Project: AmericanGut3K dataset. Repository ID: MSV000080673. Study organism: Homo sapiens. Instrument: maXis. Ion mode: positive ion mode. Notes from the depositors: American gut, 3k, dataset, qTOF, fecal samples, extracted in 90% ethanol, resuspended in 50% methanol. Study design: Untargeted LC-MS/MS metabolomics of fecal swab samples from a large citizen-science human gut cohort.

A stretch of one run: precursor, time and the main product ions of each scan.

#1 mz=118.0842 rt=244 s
- 10-40%: 117.0732
- above 40% of base peak: 118.0864

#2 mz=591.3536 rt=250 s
- below 10%: 544.7944 466.7713 449.0648 393.9738 355.0525 278.8510 270.9174 205.1033 186.9940 168.9014
- 10-40%: 279.1903 278.1600 233.1317
- above 40% of base peak: 278.1898

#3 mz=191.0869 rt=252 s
- below 10%: 170.0014 167.0214 165.0680 150.9805 148.1216
- 10-40%: 189.0700
- above 40% of base peak: 191.0871

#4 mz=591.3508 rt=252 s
- below 10%: 559.0157 555.1696 433.6727 346.9525 280.1942 234.1390 205.0939 203.0860 191.0931 178.0784 155.0887
- 10-40%: 279.1941 233.1324
- above 40% of base peak: 278.1895

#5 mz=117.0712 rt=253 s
- 10-40%: 115.0502 99.9605
- above 40% of base peak: 117.0683

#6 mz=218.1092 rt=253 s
- 10-40%: 202.1115 195.9379 194.9404 174.9508 173.0670 167.0197 146.1068 87.0384
- above 40% of base peak: 218.1115 203.0867

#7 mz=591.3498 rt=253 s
- below 10%: 280.9799 278.0756 207.1141 206.1050 205.1013 203.0892 190.0800 151.0074 117.0713 115.0570
- 10-40%: 279.1935 233.1309
- above 40% of base peak: 278.1909

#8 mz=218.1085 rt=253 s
- 10-40%: 215.0869 212.9524 201.0609 179.0807 171.9791 153.0314 115.0532 109.0333
- above 40% of base peak: 218.1063 203.0856

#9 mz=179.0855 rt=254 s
- below 10%: 165.9959 154.9425 147.0422 144.9770 138.0558 128.9510 119.0843 107.0842
- 10-40%: 119.0509
- above 40% of base peak: 179.0874

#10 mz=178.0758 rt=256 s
- below 10%: 147.9605 119.0451 91.0529
- 10-40%: 131.0025
- above 40% of base peak: 178.0792

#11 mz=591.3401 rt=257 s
- below 10%: 534.9965 517.8456 400.1772 234.1301 225.0434 218.1083 205.1039 202.0815 192.0929 191.0856 179.0881
- 10-40%: 279.1946 233.1331
- above 40% of base peak: 278.1915

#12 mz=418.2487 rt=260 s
- above 40% of base peak: 416.2661 381.0434 372.2415 357.0895 339.9784 313.2007 298.9355 275.1187 266.9790 227.1803 188.9765 172.8955 162.9888 86.0948

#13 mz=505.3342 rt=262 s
- below 10%: 490.2535 489.0235 455.0419 453.0537 452.9576 425.0242 394.1154 322.0550 239.0430 209.0465 192.0941 191.0214
- 10-40%: 278.1976
- above 40% of base peak: 505.3362

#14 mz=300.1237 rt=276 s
- below 10%: 286.1085 270.1016 213.1097
- 10-40%: 269.0982 212.1065 184.1118
- above 40% of base peak: 268.0981

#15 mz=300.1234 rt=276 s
- below 10%: 300.1219 286.1112
- 10-40%: 269.1004 212.1070 184.1116
- above 40% of base peak: 268.0981

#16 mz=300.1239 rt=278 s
- below 10%: 300.1232 286.1072 270.0992
- 10-40%: 269.1019 212.1075 184.1131
- above 40% of base peak: 268.0972

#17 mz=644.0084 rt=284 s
- below 10%: 641.9997 439.1607 438.8679 438.8242 418.9745 371.0486 317.0627 297.0624 203.0582 121.0865 99.9856 85.0643
- 10-40%: 332.7611
- above 40% of base peak: 644.0070

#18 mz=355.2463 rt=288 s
- below 10%: 339.2431 338.2224 327.0758 325.7533 309.8720 289.1284 272.8833 154.9385 143.0181 134.9251 127.1023 119.0735 99.0635
- above 40% of base peak: 355.2458

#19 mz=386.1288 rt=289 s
- below 10%: 367.2646 363.2457 362.0243 333.9609 320.1886 320.1505 302.0060 234.0983 214.0843 156.0215
- 10-40%: 231.1230 230.1137 229.1070
- above 40% of base peak: 386.1303

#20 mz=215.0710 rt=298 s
- below 10%: 97.9653
- 10-40%: 209.0399 185.0564 184.1134 183.1016 170.0952 131.9743 131.9243 129.0712 113.9629 84.9960
- above 40% of base peak: 215.0713 212.1053 204.0643

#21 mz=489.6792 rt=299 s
- below 10%: 319.0974 314.0872 269.1010 212.1076 184.1121
- 10-40%: 334.0986 333.1136 328.1024 316.0869 298.0756 280.0656
- above 40% of base peak: 489.6795 342.1182 268.0975

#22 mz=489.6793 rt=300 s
- below 10%: 319.0981 314.0873 280.0648 212.1081
- 10-40%: 334.0981 333.1142 328.1025 316.0866 298.0760 269.1004 184.1122
- above 40% of base peak: 489.6792 342.1182 268.0977

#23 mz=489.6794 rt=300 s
- below 10%: 343.1205 319.0988 280.0659 269.1002 212.1079
- 10-40%: 334.0979 333.1146 328.1025 316.0868 298.0759 184.1123
- above 40% of base peak: 489.6795 342.1186 268.0975

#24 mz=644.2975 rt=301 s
- below 10%: 490.6826 328.1030 315.1428 314.0880 212.1079 184.1130
- 10-40%: 490.1816 342.1186 333.1141 269.1006
- above 40% of base peak: 489.6795 336.1213 314.1391 268.0974

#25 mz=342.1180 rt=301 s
- below 10%: 340.1050 334.0956 333.1103 328.1021 314.0892 314.0463 270.1028 213.1126 185.1135
- 10-40%: 342.1170 269.1036 212.1073 184.1128
- above 40% of base peak: 268.0968

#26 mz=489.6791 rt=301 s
- below 10%: 334.0985 319.0977 314.0866 298.0763 280.0651 269.1006 212.1077 184.1131
- 10-40%: 333.1133 328.1024 316.0864 268.0973
- above 40% of base peak: 489.6795 342.1184

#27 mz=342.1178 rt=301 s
- below 10%: 340.1104 334.0976 328.1026 327.0878 316.0848 314.0800 314.0540 298.0763 185.1139
- 10-40%: 342.1141 269.1013 212.1077 184.1129
- above 40% of base peak: 268.0965

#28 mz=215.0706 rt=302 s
- 10-40%: 207.2551 206.0161 205.1236 204.1767 190.9715 185.1174 184.1143 170.0976 169.0615 131.9721 113.9634
- above 40% of base peak: 215.0725 212.1042 200.0361

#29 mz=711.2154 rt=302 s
- below 10%: 388.0721 370.0608 299.0828 280.0686 268.0995
- 10-40%: 417.1052 399.0959 334.0981 316.0851 298.0736
- above 40% of base peak: 711.2184 416.1013 398.0914 336.1218

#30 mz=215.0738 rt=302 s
- 10-40%: 204.0667 200.0905 200.0380 192.9582 185.1145 157.0922 149.9352 131.9746 108.9589 90.9465
- above 40% of base peak: 215.0717 212.1054 184.1088 113.9634

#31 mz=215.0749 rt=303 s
- 10-40%: 213.0558 203.7652 197.7860 196.0932 191.0275 190.9615 185.2286 156.0830 113.9647
- above 40% of base peak: 212.1055 204.0638 200.0349 184.1142 131.9741

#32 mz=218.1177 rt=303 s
- 10-40%: 216.0681 213.0711 212.1089 190.0458 185.1128 181.0174 172.0375 168.0737 103.0086 84.9960
- above 40% of base peak: 218.1154 215.0668 204.0638 184.1100

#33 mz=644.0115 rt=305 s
- below 10%: 644.0137 489.6792 342.1186 337.1231 333.1193 315.1434 286.1099 269.0956 268.1557 212.1073 184.1151
- above 40% of base peak: 336.1209 314.1392 268.0980

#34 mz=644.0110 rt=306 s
- below 10%: 640.9908 618.0450 612.9945 603.0540 602.0291 232.9441 223.8941 158.9762
- 10-40%: 644.0078 314.1415 269.0976 261.0098
- above 40% of base peak: 336.1234 268.0981

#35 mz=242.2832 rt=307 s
- below 10%: 222.7624 217.0746 207.1411 198.9976 187.9149 185.0764 171.0018 99.1182
- above 40% of base peak: 242.2859

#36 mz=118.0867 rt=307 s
- below 10%: 118.3566
- 10-40%: 117.1040 117.0698
- above 40% of base peak: 118.0845

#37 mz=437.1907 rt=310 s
- below 10%: 355.8467 345.1895 323.2209 268.0605 265.0879 214.0176 189.1619 175.1238
- above 40% of base peak: 437.1929

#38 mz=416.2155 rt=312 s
- below 10%: 387.1770 371.7548 340.2285 310.1302 282.1416 281.1403 157.0905 121.0931 115.0882 111.0452
- 10-40%: 135.0784 120.0856 107.0871
- above 40% of base peak: 119.0851

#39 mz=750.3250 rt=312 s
- below 10%: 708.9365 707.0590 640.0536 620.5621 565.0213 449.0249 338.1279 313.0950 266.9024
- 10-40%: 438.1839 437.1958 337.1211 309.0978
- above 40% of base peak: 336.1205

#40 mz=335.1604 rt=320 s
- 10-40%: 333.1980 315.0531 195.1254 166.8584 155.1469 133.0985 111.9684
- above 40% of base peak: 335.1576 333.1608 249.1843 228.1944 179.1131 129.0528 98.1037

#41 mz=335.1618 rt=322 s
- below 10%: 333.2061 311.8419 297.0740 289.1247 275.1479 268.9996 266.8550 227.2024 220.0170 167.0710
- 10-40%: 330.9262 308.0934 208.9471
- above 40% of base peak: 335.1650

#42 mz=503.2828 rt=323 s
- below 10%: 501.2178 475.0788 463.9600 458.2826 457.7601 457.2765 282.9065 229.0014 228.9305 169.8913 153.0909
- 10-40%: 489.0420 250.0574
- above 40% of base peak: 503.2852

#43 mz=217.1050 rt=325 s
- below 10%: 213.9803 192.9581 190.9449 164.9737 131.0843 128.0625 111.1197
- 10-40%: 161.0835 133.9313
- above 40% of base peak: 217.1060

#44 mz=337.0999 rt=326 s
- 10-40%: 280.9336 247.9559 244.9810 235.1736 203.0600 192.1046 176.9428 137.0561 133.0872 130.0775 124.0473 117.0682
- above 40% of base peak: 335.1665

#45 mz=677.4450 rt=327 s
- below 10%: 656.0400 600.4431 585.3737 580.9402 539.0610 538.7575 423.0707 336.1253 283.0541 280.7127 176.1412 87.0374
- 10-40%: 538.3175
- above 40% of base peak: 677.4455

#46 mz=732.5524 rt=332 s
- 10-40%: 716.5339 636.9189 530.0029 490.2425 489.0258 483.0017 414.8455 291.2154 247.1559 189.9621 128.0735
- above 40% of base peak: 732.5514 385.3591 305.1974

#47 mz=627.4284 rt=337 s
- below 10%: 497.7651 415.9819 393.9600 230.9120 123.1146 87.0450
- 10-40%: 625.2380 625.0330 256.9323 247.9390 246.9252 245.9367 229.9173
- above 40% of base peak: 624.0339

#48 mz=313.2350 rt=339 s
- below 10%: 279.1251 277.2202 272.7259 268.0294 267.2291 251.2079 202.0812 187.1098 184.1097 160.0423 141.9692
- 10-40%: 269.0995 268.0935
- above 40% of base peak: 313.2339

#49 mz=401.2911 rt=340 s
- below 10%: 399.2369 385.2323 379.0847 377.8683 357.9861 325.9872 150.9853 133.0871 123.9626 99.0404
- 10-40%: 366.9991 357.0005 115.9541
- above 40% of base peak: 401.2890

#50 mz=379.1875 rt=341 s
- below 10%: 366.1812 361.7592 331.7007 321.2290 293.1467 284.9522 239.1512 230.2290 149.1348 93.0691 91.0735
- 10-40%: 349.1751 321.0305
- above 40% of base peak: 379.1910

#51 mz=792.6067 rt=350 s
- 10-40%: 730.9310 702.5571 525.4096 460.8078 407.3000 371.1649 355.7637 342.0280 298.0463 231.1205 178.8952 175.1256 173.0147
- above 40% of base peak: 790.5979

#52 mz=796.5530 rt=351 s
- below 10%: 795.0435 794.8317 794.5866 776.7105 756.0688 735.5818 678.6479 563.3698 431.3992 389.2545 369.6818 341.0923 148.1204
- above 40% of base peak: 796.5455

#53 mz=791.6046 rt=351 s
- 10-40%: 314.1833
- above 40% of base peak: 788.9730 775.5850 773.5654 562.0124 513.2764 460.9145 361.2653 331.2125 269.1710 233.1756 176.1346 175.1424 117.0927

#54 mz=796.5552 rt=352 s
- below 10%: 793.5099 764.3176 761.2188 710.9122 674.6349 665.0109 586.0490 536.8221 468.9701 383.1890 323.0272 246.0458 151.0099
- above 40% of base peak: 796.5482

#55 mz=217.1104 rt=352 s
- above 40% of base peak: 203.0698 198.9636 198.1001 194.0810 177.0193 151.9388

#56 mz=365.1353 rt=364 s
- below 10%: 363.2098 348.0676 344.1565 341.9051 186.0774 85.0636
- 10-40%: 363.1136 262.8097 95.0165
- above 40% of base peak: 365.1387

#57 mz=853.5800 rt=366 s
- below 10%: 850.6736 848.7385 822.0132 781.0002 720.4894 614.8112 514.8497 505.3312 498.6718 484.9760 444.9466 318.9863 252.1427
- above 40% of base peak: 853.5835

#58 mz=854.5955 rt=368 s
- 10-40%: 852.6512 850.6414 775.0877 753.9849 599.1153 571.0857 534.8284 487.0121 391.1430 339.1605 293.2220 243.9150 164.9260
- above 40% of base peak: 854.5864

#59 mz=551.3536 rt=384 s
- below 10%: 548.0522 488.9775 457.2465 367.2588 327.2023 212.2301 170.0898 157.1267 111.0415 84.9573
- 10-40%: 277.0352 226.0621 117.0620
- above 40% of base peak: 551.3497

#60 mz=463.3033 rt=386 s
- below 10%: 454.9630 432.4666 420.7815 418.9803 411.9973 392.1664 387.7030 349.0833
- 10-40%: 377.0212 233.1699
- above 40% of base peak: 463.3066
